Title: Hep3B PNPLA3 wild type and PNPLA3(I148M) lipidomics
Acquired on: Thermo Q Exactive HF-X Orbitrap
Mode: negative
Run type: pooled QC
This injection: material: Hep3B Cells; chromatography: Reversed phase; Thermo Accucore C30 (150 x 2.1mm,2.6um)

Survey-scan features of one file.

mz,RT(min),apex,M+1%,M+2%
552.3671,4.71,6.0e4,-,-
299.9189,4.74,9.9e4,-,-
232.9308,4.74,7.3e4,-,-
804.5762,4.74,5.7e4,-,-
229.9369,4.74,3.9e4,-,-
222.8778,4.76,5.3e4,-,-
464.3144,4.80,2.2e5,25,-
554.3827,4.91,6.9e4,33,-
582.3777,4.94,1.3e5,30,8
299.2591,4.94,6.0e4,15,-
466.3304,4.94,5.1e4,29,-
494.3254,5.02,5.8e4,24,-
635.4164,5.18,8.2e4,38,-
355.1582,5.27,1.4e5,26,-
400.1557,5.29,6.7e4,33,-
255.2327,5.30,2.5e5,18,-
371.1530,5.30,8.5e4,-,-
385.9385,5.33,4.7e4,-,-
333.0951,5.33,4.3e4,-,-
239.0922,5.35,6.3e4,-,-
656.8847,5.36,4.1e4,-,-
300.9749,5.38,7.3e4,-,-
624.8680,5.38,4.0e4,-,-
861.5924,5.39,2.2e5,-,-
207.0882,5.39,8.0e4,-,-
829.5921,5.39,7.9e4,-,-
766.6209,5.39,5.8e4,63,-
517.1483,5.39,4.7e4,-,-
394.8915,5.39,4.4e4,-,-
427.1732,5.39,4.1e4,-,-
791.6132,5.39,3.8e4,-,-
508.8758,5.41,9.3e4,-,-
520.9099,5.41,8.6e4,-,-
716.6162,5.41,6.0e4,-,-
311.2226,5.41,4.0e4,-,-
588.8976,5.42,6.5e4,-,-
760.5852,5.42,5.8e4,-,-
344.9790,5.42,5.5e4,-,-
407.1685,5.42,5.4e4,-,-
212.8813,5.42,4.5e4,-,-
293.1758,5.44,2.7e5,19,-
368.9614,5.44,7.1e4,-,-
550.8637,5.44,5.4e4,-,-
536.8842,5.44,4.9e4,-,-
297.2433,5.44,4.8e4,-,-
271.2279,5.44,4.3e4,-,-
203.0597,5.44,4.0e4,-,-
742.6319,5.45,2.3e5,50,18
839.6183,5.45,2.1e5,-,-
452.9225,5.45,1.3e5,-,-
221.1543,5.45,8.0e4,-,-
409.3110,5.45,7.7e4,-,-
498.9176,5.45,6.7e4,-,-
348.9538,5.45,6.6e4,-,-
236.1050,5.45,6.5e4,-,-
841.6231,5.45,5.8e4,-,-
585.4868,5.45,5.6e4,-,-
326.1874,5.45,5.1e4,-,-
424.9115,5.45,5.0e4,-,-
226.9654,5.45,4.9e4,-,-
830.5952,5.45,4.7e4,-,-
602.8754,5.45,3.8e4,-,-
271.0159,5.47,2.7e5,-,-
316.9476,5.47,2.4e5,-,-
811.5820,5.47,1.9e5,53,-
294.9499,5.47,1.3e5,-,-
349.2360,5.47,1.0e5,-,-
304.9138,5.47,1.0e5,-,-
816.6074,5.47,1.0e5,-,-
362.9417,5.47,6.3e4,-,-
533.1435,5.47,6.1e4,-,-
560.8868,5.47,6.0e4,-,-
662.4219,5.47,5.5e4,-,-
637.4318,5.47,5.4e4,-,-
430.9292,5.47,5.3e4,-,-
313.2383,5.47,5.2e4,-,-
210.8836,5.47,5.0e4,-,-
650.8678,5.47,5.0e4,-,-
295.2277,5.47,4.6e4,-,-
297.1619,5.47,4.3e4,-,-
781.5296,5.47,4.2e4,-,-
249.0326,5.47,3.8e4,-,-
598.8552,5.47,3.8e4,-,-
735.5815,5.48,3.1e5,48,38
232.9862,5.48,3.0e5,-,-
378.9182,5.48,2.4e5,-,-
563.5043,5.48,2.1e5,30,-
242.9432,5.48,1.9e5,-,-
446.9055,5.48,1.9e5,-,-
310.9309,5.48,1.8e5,-,-
743.5946,5.48,1.7e5,63,-
264.9342,5.48,1.2e5,-,-
440.8884,5.48,1.2e5,-,-
715.6127,5.48,1.0e5,-,-
582.8803,5.48,1.0e5,-,-
372.9012,5.48,8.9e4,-,-
576.8630,5.48,6.8e4,-,-
417.2234,5.48,5.7e4,-,-
530.8668,5.48,5.3e4,-,-
556.8802,5.48,5.1e4,-,-
212.9987,5.48,4.5e4,-,-
462.8795,5.48,4.1e4,-,-
644.8509,5.48,3.8e4,-,-
327.2538,5.50,2.9e5,27,-
481.3322,5.50,2.2e5,31,-
473.2823,5.50,2.0e5,47,-
357.2799,5.50,1.7e5,19,-
514.8926,5.50,1.5e5,-,-
426.1715,5.50,1.4e5,-,-
214.4468,5.50,1.1e5,-,-
299.9190,5.50,7.2e4,-,-
862.5943,5.50,6.5e4,-,-
618.8514,5.50,6.1e4,-,-
492.8992,5.50,6.0e4,-,-
288.9365,5.50,5.8e4,-,-
482.8767,5.50,5.1e4,-,-
285.2070,5.50,5.1e4,-,-
298.9569,5.50,5.0e4,-,-
215.1285,5.50,4.3e4,-,-
242.1759,5.50,4.3e4,-,-
243.1598,5.50,4.2e4,-,-
779.5301,5.50,4.0e4,-,-
414.8895,5.50,3.8e4,-,-
840.6212,5.51,1.5e5,-,-
758.5876,5.51,8.8e4,52,-
204.9701,5.51,4.2e4,-,-
533.2919,5.94,4.9e4,42,-
622.4090,6.02,5.7e4,-,-
212.9645,6.04,4.0e4,-,-
534.3565,6.07,1.8e5,32,-
596.3933,6.07,1.4e5,34,8
508.3406,6.11,2.0e5,26,-
300.0963,6.14,1.8e5,-,-
314.1122,6.14,6.3e4,-,-
795.6356,6.20,4.9e4,-,-
859.5875,6.22,2.7e5,73,25
811.5820,6.22,8.5e4,47,-
737.5801,6.22,7.9e4,-,-
743.5949,6.22,6.7e4,-,-
760.5859,6.23,4.6e4,42,-
742.6321,6.25,1.3e5,47,-
840.6212,6.25,5.7e4,33,-
727.6482,6.25,4.0e4,-,-
715.6129,6.26,7.7e4,43,33
446.3764,6.26,7.7e4,40,-
839.6187,6.29,7.8e4,-,-
797.1660,6.40,4.1e4,72,45
327.2903,6.82,4.2e4,-,-
582.4138,6.85,5.5e4,-,-
494.3624,6.87,7.3e4,31,-
839.4874,7.00,1.7e5,55,20
1043.0505,7.08,5.6e4,-,-
368.9614,7.09,7.0e4,-,-
214.4561,7.09,5.4e4,-,-
588.8975,7.11,4.1e4,-,-
815.4874,7.12,1.6e5,60,-
378.9182,7.12,1.3e5,-,-
409.3110,7.12,1.0e5,27,-
514.8927,7.12,9.1e4,-,-
452.9226,7.12,7.3e4,-,-
758.5873,7.12,4.8e4,-,-
839.6186,7.14,2.4e5,72,66
742.6320,7.14,2.1e5,48,12
811.5820,7.14,1.8e5,61,-
283.2642,7.14,1.5e5,19,-
446.9055,7.14,1.1e5,-,-
383.1894,7.14,7.7e4,40,-
264.9343,7.14,7.1e4,-,-
399.1843,7.14,6.4e4,-,-
300.9752,7.14,5.1e4,-,-
760.5855,7.14,5.1e4,-,-
226.9654,7.14,4.7e4,-,-
481.3321,7.14,4.3e4,-,-
508.8760,7.14,4.2e4,-,-
355.2854,7.14,4.2e4,-,-
829.5919,7.14,4.2e4,69,-
239.0921,7.14,4.0e4,-,-
409.2051,7.14,3.8e4,-,-
887.6189,7.14,3.8e4,-,-
725.6417,7.15,3.4e5,54,13
735.5817,7.15,2.8e5,48,40
309.2798,7.15,2.2e5,20,-
232.9862,7.15,1.6e5,-,-
316.9475,7.15,1.4e5,-,-
294.9500,7.15,1.1e5,-,-
520.9101,7.15,1.0e5,-,-
715.6129,7.15,9.1e4,-,-
743.5946,7.15,8.3e4,55,-
473.2822,7.15,6.8e4,-,-
773.6416,7.15,5.9e4,44,-
650.8678,7.15,4.5e4,-,-
857.5722,7.15,4.2e4,-,-
250.9646,7.15,4.1e4,-,-
407.1684,7.15,4.1e4,-,-
425.1999,7.15,4.1e4,-,-
362.9416,7.15,4.1e4,-,-
789.5287,7.17,8.7e4,42,-
582.8804,7.17,6.9e4,-,-
214.4522,7.17,6.0e4,-,-
304.9139,7.17,4.9e4,-,-
521.3846,7.23,8.6e4,39,-
789.4722,7.27,3.8e4,42,-
593.4058,7.29,1.1e5,35,-
691.5032,7.33,6.0e4,-,-
661.4391,7.33,5.8e4,-,-
765.4715,7.41,2.2e5,51,15
1045.0658,7.41,6.1e4,-,-
581.4896,7.41,5.3e4,41,-
803.1967,7.44,8.0e4,66,51
871.1843,7.45,7.9e4,-,-
872.1855,7.45,7.4e4,66,31
773.6415,7.47,4.2e4,-,-
1063.4476,7.48,4.9e4,-,-
716.6162,7.48,4.6e4,-,-
296.8928,7.48,4.6e4,-,-
301.1000,7.48,3.8e4,-,-
933.4897,7.50,2.9e5,46,19
811.5822,7.50,1.5e5,47,-
1001.4771,7.50,1.2e5,54,-
214.4553,7.50,1.0e5,-,-
1069.4634,7.50,6.9e4,51,-
348.9538,7.50,6.4e4,-,-
407.1685,7.50,5.0e4,-,-
995.4585,7.50,4.6e4,60,-
1131.4342,7.50,4.4e4,-,-
1137.4518,7.50,4.0e4,-,-
839.6186,7.51,1.5e5,50,90
220.8770,7.51,9.0e4,-,-
299.9189,7.51,7.5e4,-,-
691.4558,7.51,4.2e4,-,-
430.0689,7.51,4.0e4,-,-
816.5395,7.53,4.2e4,-,-
650.4405,7.55,1.0e5,-,-
562.3875,7.60,3.0e5,34,8
859.4759,7.60,4.1e4,42,-
717.5190,7.62,1.8e5,39,12
651.4438,7.62,4.5e4,-,-
506.3614,7.62,4.0e4,-,-
694.4668,7.70,7.2e4,37,-
536.3719,7.74,3.2e5,29,9
624.4249,7.74,4.6e4,44,-
214.4593,7.76,3.9e4,-,-
717.4717,7.85,9.8e4,47,-
843.5181,7.95,2.0e5,49,-
705.5190,8.15,1.2e5,46,-
744.4900,8.18,6.1e4,34,-
901.5446,8.18,4.4e4,66,-
609.5213,8.19,8.0e4,46,-
767.4875,8.19,5.5e4,57,-
677.5086,8.19,5.2e4,36,-
829.4877,8.24,9.6e4,56,-
842.5555,8.27,1.5e5,-,-
843.5182,8.29,2.9e5,55,21
866.5551,8.29,4.1e4,68,-
868.5702,8.33,6.0e4,62,-
843.5597,8.33,5.8e4,-,-
896.5448,8.36,5.3e4,48,-
731.4884,8.38,6.3e4,-,-
754.5026,8.38,5.3e4,58,-
735.5301,8.38,4.2e4,46,-
778.5029,8.38,4.1e4,-,-
794.5062,8.39,3.1e5,-,-
844.5669,8.39,4.2e4,45,-
763.5609,8.41,9.1e4,57,16
691.4552,8.41,7.6e4,40,-
690.4504,8.41,7.5e4,-,-
855.5030,8.42,3.1e5,52,14
820.5708,8.42,6.0e4,59,-
1269.7316,8.44,8.4e4,77,31
1082.6476,8.44,4.2e4,79,-
731.5345,8.47,8.7e4,-,-
780.5183,8.47,7.3e4,-,-
214.4611,8.48,4.2e4,-,-
831.5163,8.51,5.9e4,38,-
864.5010,8.51,5.3e4,57,-
520.3769,8.53,1.9e5,34,-
1040.6373,8.56,1.5e5,56,22
945.2024,8.56,1.1e5,65,65
877.2163,8.56,4.1e4,87,70
920.5961,8.57,7.7e4,59,18
764.4986,8.57,5.2e4,-,-
355.3218,8.57,4.2e4,31,-
678.4503,8.57,4.0e4,-,-
212.9644,8.59,4.3e4,-,-
717.4716,8.60,1.1e5,37,-
761.5452,8.62,2.9e5,44,-
734.5004,8.63,4.3e4,-,-
805.4869,8.65,8.7e4,56,-
550.3883,8.66,4.9e4,-,-
522.3930,8.68,7.5e4,-,-
229.9053,8.68,4.9e4,-,-
329.0324,8.69,2.0e5,-,-
872.5436,8.69,8.9e4,-,-
825.5372,8.69,7.8e4,-,-
869.5335,8.71,2.8e5,59,18
693.4713,8.71,1.0e5,38,-
271.0158,8.73,2.7e5,-,-
901.5448,8.73,7.7e4,-,-
210.9686,8.73,6.1e4,-,-
718.5741,8.74,1.5e5,-,-
666.4504,8.75,1.3e5,62,-
594.4348,8.75,4.8e4,-,-
212.9104,8.77,2.0e5,-,-
815.5610,8.77,1.9e5,-,-
861.4903,8.77,1.1e5,60,-
757.5022,8.77,7.6e4,-,-
929.4774,8.77,6.9e4,-,-
236.9297,8.77,6.8e4,-,-
873.5475,8.77,5.9e4,-,-
221.8783,8.77,5.8e4,-,-
575.4313,8.77,4.7e4,-,-
1167.6988,8.79,1.7e5,78,-
505.4262,8.79,9.6e4,-,-
663.4090,8.79,7.6e4,-,-
455.1532,8.79,5.5e4,-,-
297.0591,8.79,4.2e4,-,-
294.1792,8.79,3.8e4,-,-
610.4451,8.80,1.5e5,38,-
218.8774,8.80,6.2e4,-,-
846.5334,8.80,5.5e4,-,-
816.5652,8.82,1.1e5,-,-
890.5165,8.82,9.9e4,58,-
703.5907,8.82,8.2e4,-,-
802.4643,8.82,7.7e4,-,-
430.0686,8.82,6.2e4,-,-
203.0596,8.82,4.5e4,-,-
271.2277,8.82,4.5e4,-,-
691.5550,8.83,7.4e4,-,-
224.8798,8.83,6.3e4,-,-
784.4914,8.83,5.9e4,-,-
294.9503,8.84,9.3e4,-,-
264.9342,8.84,8.3e4,-,-
312.1719,8.84,6.7e4,-,-
221.1542,8.84,5.9e4,-,-
530.3097,8.84,5.9e4,-,-
843.5586,8.84,5.3e4,-,-
899.5640,8.84,5.2e4,-,-
249.9634,8.86,2.5e5,27,-
216.8791,8.86,9.2e4,-,-
866.5558,8.88,6.6e4,-,-
211.0972,8.88,4.1e4,-,-
214.4628,8.89,1.4e5,-,-
280.9828,8.89,6.1e4,-,-
407.1684,8.91,1.4e5,-,-
743.5942,8.91,1.1e5,-,-
1085.4508,8.92,9.0e4,58,-
830.5956,8.92,8.4e4,-,-
219.8782,8.92,8.4e4,-,-
898.5604,8.92,8.2e4,-,-
204.8844,8.92,6.6e4,-,-
236.1050,8.92,5.8e4,-,-
204.9398,8.92,5.2e4,-,-
903.4797,8.92,4.6e4,-,-
811.5825,8.93,2.9e5,52,-
473.2819,8.93,2.4e5,34,-
904.6002,8.93,2.2e5,52,-
839.6183,8.93,2.1e5,57,64
743.4870,8.93,1.9e5,57,-
681.6149,8.93,1.8e5,50,-
248.9726,8.93,1.7e5,-,-
949.4739,8.93,1.4e5,50,-
796.5895,8.93,1.2e5,-,-
742.6316,8.93,1.2e5,49,-
1017.4626,8.93,1.1e5,47,-
1640.0405,8.93,1.1e5,115,-
1494.0514,8.93,1.0e5,74,-
481.3320,8.93,9.6e4,38,-
819.0833,8.93,9.4e4,139,-
1091.4664,8.93,8.3e4,92,-
719.5758,8.93,7.7e4,-,-
871.5329,8.93,6.8e4,-,-
329.2331,8.93,6.8e4,-,-
764.6061,8.93,6.6e4,-,-
849.4927,8.93,5.1e4,-,-
359.0707,8.93,4.9e4,-,-
235.9311,8.93,4.1e4,-,-
767.5270,8.93,3.9e4,-,-
955.4927,8.95,3.5e5,61,19
749.6020,8.95,3.4e5,51,-
293.1756,8.95,2.9e5,22,-
1023.4789,8.95,1.6e5,63,-
222.8777,8.95,1.5e5,-,-
895.5489,8.95,1.3e5,67,-
439.4152,8.95,1.2e5,-,-
1153.4363,8.95,8.1e4,-,-
233.9302,8.95,7.5e4,-,-
204.8793,8.95,7.3e4,-,-
383.3529,8.95,6.3e4,-,-
922.5597,8.95,6.2e4,-,-
595.3245,8.95,6.2e4,-,-
302.8328,8.95,5.9e4,-,-
744.5975,8.95,5.7e4,-,-
239.0921,8.95,5.5e4,-,-
882.4750,8.95,5.3e4,-,-
269.2122,8.95,3.9e4,-,-
829.5912,8.97,1.5e5,-,-
812.7249,8.97,9.2e4,-,-
791.6125,8.97,7.2e4,-,-
819.9365,8.97,7.1e4,-,-
313.2384,8.97,6.1e4,-,-
